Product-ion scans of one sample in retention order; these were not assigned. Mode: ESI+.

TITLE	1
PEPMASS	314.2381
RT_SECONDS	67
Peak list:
70.982 15.3
81.070 11.2
91.054 6.9
93.070 5.7
95.086 17.2
105.035 38.6
105.072 8.7
106.036 9.0
107.087 4.2
109.099 7.1
119.084 5.7
133.101 10.0
147.116 5.2
149.060 100.0
150.062 12.0
185.120 6.3
194.123 5.2
END

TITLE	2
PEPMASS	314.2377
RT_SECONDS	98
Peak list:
67.056 4.9
70.981 10.9
81.070 4.5
95.049 5.3
95.086 9.8
97.066 4.3
105.034 34.8
109.101 4.6
149.061 100.0
150.063 8.3
185.120 12.1
194.126 7.3
217.078 4.2
263.236 4.4
END

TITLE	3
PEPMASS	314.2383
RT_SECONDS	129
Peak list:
70.981 14.9
81.071 6.1
88.991 5.2
91.056 4.6
95.086 15.3
105.034 38.5
105.073 5.5
123.115 4.1
133.102 5.0
147.119 4.5
149.061 100.0
150.064 12.6
161.131 7.3
178.113 5.5
185.121 18.0
189.170 4.8
194.126 5.5
231.094 4.4
260.937 4.3
264.240 4.4
END

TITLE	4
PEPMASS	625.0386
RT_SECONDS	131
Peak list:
540.006 10.3
622.029 100.0
623.032 17.7
END

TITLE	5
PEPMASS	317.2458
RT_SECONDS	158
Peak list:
95.049 4.4
105.035 50.8
149.060 100.0
150.063 10.1
END

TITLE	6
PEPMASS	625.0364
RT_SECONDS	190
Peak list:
540.007 10.1
622.029 100.0
623.031 17.1
END

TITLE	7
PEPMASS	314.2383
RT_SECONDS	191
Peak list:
95.084 5.1
105.035 20.3
149.061 100.0
150.063 12.1
185.121 4.7
194.125 4.9
END

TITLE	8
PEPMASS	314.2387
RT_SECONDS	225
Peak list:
81.071 6.9
105.034 49.4
106.039 4.3
149.060 100.0
150.060 10.2
END

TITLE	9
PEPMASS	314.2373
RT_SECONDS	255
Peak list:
81.072 6.7
105.034 37.1
149.060 100.0
150.065 11.2
END

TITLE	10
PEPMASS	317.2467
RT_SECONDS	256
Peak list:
105.034 31.7
149.060 100.0
150.063 11.1
222.949 4.1
END

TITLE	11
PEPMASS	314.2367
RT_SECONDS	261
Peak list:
105.033 30.1
106.036 4.5
149.060 100.0
150.065 16.7
END

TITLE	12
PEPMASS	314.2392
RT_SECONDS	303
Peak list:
105.034 46.9
149.060 100.0
150.063 15.6
END

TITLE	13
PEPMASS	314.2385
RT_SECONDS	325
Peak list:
105.033 25.6
149.060 100.0
150.063 13.3
158.929 4.5
END

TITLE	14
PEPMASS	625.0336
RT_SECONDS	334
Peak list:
477.990 4.1
540.006 10.8
622.029 100.0
623.032 16.9
END

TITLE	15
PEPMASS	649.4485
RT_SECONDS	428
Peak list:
337.105 18.5
338.108 2.1
649.448 100.0
END

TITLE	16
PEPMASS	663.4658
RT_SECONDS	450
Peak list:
184.074 1.6
622.027 4.8
663.466 100.0
END

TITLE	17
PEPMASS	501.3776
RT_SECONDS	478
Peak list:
90.978 5.2
158.963 5.8
184.889 7.6
226.954 5.1
501.378 100.0
END

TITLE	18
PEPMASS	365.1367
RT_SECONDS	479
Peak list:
319.196 13.1
320.195 5.1
337.205 100.0
338.211 9.8
355.218 16.9
365.138 17.9
END

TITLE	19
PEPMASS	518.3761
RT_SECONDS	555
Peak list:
90.978 6.2
158.965 6.4
184.888 8.3
226.953 8.9
249.070 7.1
305.133 18.5
306.133 4.9
361.193 100.0
362.197 18.0
417.252 45.4
418.259 18.1
451.382 8.9
473.323 25.7
474.333 7.9
END

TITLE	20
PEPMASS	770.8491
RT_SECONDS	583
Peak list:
90.976 6.0
158.965 14.5
226.952 100.0
265.962 5.5
362.928 18.0
430.915 10.7
END

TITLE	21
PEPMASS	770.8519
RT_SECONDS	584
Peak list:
90.978 6.3
158.965 21.2
226.952 100.0
227.957 5.0
265.959 5.5
294.939 5.5
362.927 17.8
430.916 8.8
END

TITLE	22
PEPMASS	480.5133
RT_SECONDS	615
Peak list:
90.976 2.2
158.964 3.8
184.890 2.1
216.923 2.6
228.233 5.2
256.264 7.3
480.514 100.0
END

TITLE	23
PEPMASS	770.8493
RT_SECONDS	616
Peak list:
158.964 18.1
226.952 100.0
227.958 5.9
265.964 11.7
294.945 5.1
362.925 19.1
430.916 12.7
498.903 4.6
END

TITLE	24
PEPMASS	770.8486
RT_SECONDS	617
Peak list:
90.977 5.9
158.964 22.6
226.952 100.0
227.955 4.1
265.964 15.7
294.940 7.0
362.926 20.5
430.916 11.6
END

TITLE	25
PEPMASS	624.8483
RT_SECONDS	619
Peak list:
540.006 10.2
622.029 100.0
623.031 16.3
END

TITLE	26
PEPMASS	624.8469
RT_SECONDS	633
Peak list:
226.953 5.4
540.008 10.2
622.029 100.0
623.032 16.9
END

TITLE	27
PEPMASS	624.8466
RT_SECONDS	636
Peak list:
226.952 6.6
477.990 4.5
540.007 10.9
558.018 4.1
622.029 100.0
623.033 17.8
END

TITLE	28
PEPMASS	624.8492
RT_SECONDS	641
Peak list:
226.953 5.8
540.007 10.7
622.029 100.0
623.031 16.9
END

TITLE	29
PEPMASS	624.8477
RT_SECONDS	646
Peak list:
216.923 4.1
226.954 7.0
540.007 10.7
622.029 100.0
623.031 13.0
END

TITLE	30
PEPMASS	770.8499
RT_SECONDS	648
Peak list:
90.977 5.3
158.966 15.8
226.953 100.0
227.954 4.2
265.964 8.1
294.943 9.1
362.927 25.5
430.914 14.8
END

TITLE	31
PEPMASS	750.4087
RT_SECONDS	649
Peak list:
90.977 4.3
158.964 8.0
216.924 10.3
226.953 30.2
243.945 4.9
265.962 9.5
709.382 100.0
710.385 46.1
711.381 43.3
712.383 12.6
747.116 4.6
747.307 5.2
747.508 8.7
747.711 6.5
747.916 6.7
END

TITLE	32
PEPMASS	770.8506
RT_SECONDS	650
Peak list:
90.977 4.3
158.965 13.7
226.952 100.0
265.963 8.1
294.942 7.7
362.928 22.5
430.915 12.5
END

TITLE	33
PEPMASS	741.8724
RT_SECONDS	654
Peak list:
90.974 7.1
129.987 21.4
158.964 24.1
197.979 11.9
200.951 5.2
216.923 6.5
226.953 92.3
265.963 100.0
266.971 5.6
336.931 7.8
352.903 4.4
362.929 7.9
401.934 8.9
469.923 4.8
726.816 4.9
738.489 10.3
738.710 5.2
738.899 6.7
739.098 5.3
END

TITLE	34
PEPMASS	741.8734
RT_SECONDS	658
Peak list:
90.978 14.6
129.988 21.8
158.965 22.9
197.978 12.6
200.953 9.2
216.924 5.8
226.952 84.4
265.964 100.0
266.970 8.2
294.940 6.4
333.956 5.5
362.929 10.8
401.943 15.5
402.947 5.0
738.708 11.2
738.898 4.2
739.092 5.0
END

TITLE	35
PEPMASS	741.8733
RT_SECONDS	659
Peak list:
129.987 23.7
158.964 25.7
197.976 5.4
200.954 17.4
216.925 7.5
226.952 97.7
227.958 4.9
265.963 100.0
266.972 8.7
294.942 6.7
304.972 4.9
362.923 13.1
401.937 17.9
430.917 5.5
717.890 4.8
738.508 8.5
738.703 13.6
738.901 8.8
739.116 8.6
END

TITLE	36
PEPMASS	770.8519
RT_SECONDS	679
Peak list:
90.977 6.2
158.964 17.0
226.952 100.0
265.963 6.2
294.942 5.9
362.927 23.4
430.913 12.7
END

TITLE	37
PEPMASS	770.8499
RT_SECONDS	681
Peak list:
90.977 5.0
158.965 18.2
226.952 100.0
265.961 5.3
294.937 5.5
362.927 25.2
430.916 12.4
END

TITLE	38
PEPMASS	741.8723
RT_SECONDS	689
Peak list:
90.977 9.2
129.989 12.9
158.964 28.1
197.974 18.8
200.955 8.9
226.953 93.5
227.959 5.8
265.962 100.0
266.965 11.2
333.952 5.8
336.932 6.4
362.926 16.3
401.938 18.9
469.936 5.7
726.880 4.4
738.700 7.7
738.909 10.1
739.096 5.1
END

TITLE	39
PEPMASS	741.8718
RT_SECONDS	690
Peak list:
90.978 6.5
129.988 18.9
158.964 30.8
197.978 13.6
200.956 5.6
226.952 100.0
227.959 4.1
265.963 96.7
294.941 6.2
362.927 16.4
401.934 10.6
430.909 6.8
469.926 7.4
738.504 10.9
738.702 8.5
738.904 10.9
739.302 4.0
END

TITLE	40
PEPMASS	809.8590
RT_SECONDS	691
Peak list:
90.977 5.0
129.989 20.2
158.965 28.2
197.975 6.9
226.952 94.7
227.955 5.0
265.964 100.0
266.966 6.7
294.941 10.2
333.952 10.7
362.926 12.5
401.937 21.7
402.943 6.2
430.912 17.1
469.931 8.2
537.912 8.8
566.889 4.4
785.335 4.4
794.960 4.0
807.813 4.4
END

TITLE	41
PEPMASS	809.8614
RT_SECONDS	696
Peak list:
90.976 8.4
129.988 18.1
158.966 15.3
197.975 7.7
226.952 100.0
227.957 4.4
265.963 84.1
266.969 7.4
294.936 9.0
333.948 8.4
362.928 22.2
401.938 23.3
430.915 11.3
469.924 13.3
785.343 4.8
785.743 5.2
794.139 6.5
794.349 9.9
794.542 4.2
END

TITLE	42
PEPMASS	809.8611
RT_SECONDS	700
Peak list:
90.978 7.3
129.987 25.1
158.964 19.2
197.975 10.0
226.953 100.0
227.955 4.1
265.964 97.1
266.967 7.5
294.941 5.1
304.976 5.2
333.950 8.5
362.929 24.8
401.937 25.0
430.915 9.9
447.901 4.7
469.928 12.4
470.935 4.1
498.896 4.5
794.136 5.8
794.542 5.6
794.743 4.3
END

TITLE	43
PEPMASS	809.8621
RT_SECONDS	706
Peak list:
129.987 16.3
158.965 13.9
197.977 9.6
226.952 88.3
227.954 6.1
243.947 4.4
265.963 100.0
266.967 11.3
294.939 5.1
333.950 8.4
362.926 20.2
401.940 25.2
430.911 16.4
469.924 13.5
537.918 5.3
794.132 4.0
END

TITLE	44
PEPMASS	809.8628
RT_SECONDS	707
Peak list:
90.977 5.0
129.988 14.4
158.967 24.4
197.974 7.6
200.955 4.5
226.952 98.2
227.954 4.2
265.963 100.0
266.965 6.2
294.937 5.8
333.953 9.2
362.924 18.4
401.937 21.7
430.914 16.0
469.929 18.7
498.902 4.8
537.908 8.0
794.146 5.3
794.555 4.2
END

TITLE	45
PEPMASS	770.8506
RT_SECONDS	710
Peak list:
90.977 4.7
158.965 15.0
226.952 100.0
265.966 5.4
294.940 6.6
362.928 17.7
430.914 10.7
END

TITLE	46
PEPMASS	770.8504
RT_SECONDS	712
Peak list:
90.977 4.1
158.965 17.3
226.952 100.0
265.963 6.2
294.939 6.7
362.927 26.6
430.914 13.4
END

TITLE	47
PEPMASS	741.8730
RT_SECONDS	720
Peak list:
90.977 10.7
129.988 24.9
158.964 24.2
197.976 10.4
200.956 4.1
226.952 88.1
265.963 100.0
266.966 7.8
294.937 5.3
336.934 5.1
362.926 16.3
401.939 16.3
430.916 6.4
469.924 5.7
738.305 4.6
738.514 4.9
738.704 10.1
738.903 12.1
END

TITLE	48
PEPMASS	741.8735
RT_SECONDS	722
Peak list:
90.978 9.7
129.988 14.5
158.965 30.0
197.974 7.6
200.956 9.2
226.953 100.0
265.964 98.8
266.966 5.6
294.937 4.0
333.951 6.5
362.933 13.0
401.938 10.0
430.919 8.4
469.921 6.8
729.701 5.4
738.510 14.1
738.698 5.7
738.905 8.0
END

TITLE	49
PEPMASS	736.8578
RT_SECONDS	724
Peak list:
90.978 16.1
158.966 35.9
197.975 6.9
226.952 100.0
227.955 4.5
265.963 23.9
294.937 9.5
362.927 19.1
430.917 11.9
566.898 5.2
634.876 4.0
END

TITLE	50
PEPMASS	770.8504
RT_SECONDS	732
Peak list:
90.977 5.2
158.965 16.5
226.953 100.0
294.940 7.5
362.927 25.7
430.915 17.2
END

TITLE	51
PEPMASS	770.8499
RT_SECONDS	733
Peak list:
90.977 4.9
158.964 15.9
226.952 100.0
227.954 4.6
294.940 6.2
362.927 22.1
430.915 15.1
END

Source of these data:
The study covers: Mus musculus, Trypanosoma cruzi
MS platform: impact
Study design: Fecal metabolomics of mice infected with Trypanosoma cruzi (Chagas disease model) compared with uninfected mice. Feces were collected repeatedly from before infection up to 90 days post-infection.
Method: LC-MS C18 positive ESI, maXis Impact
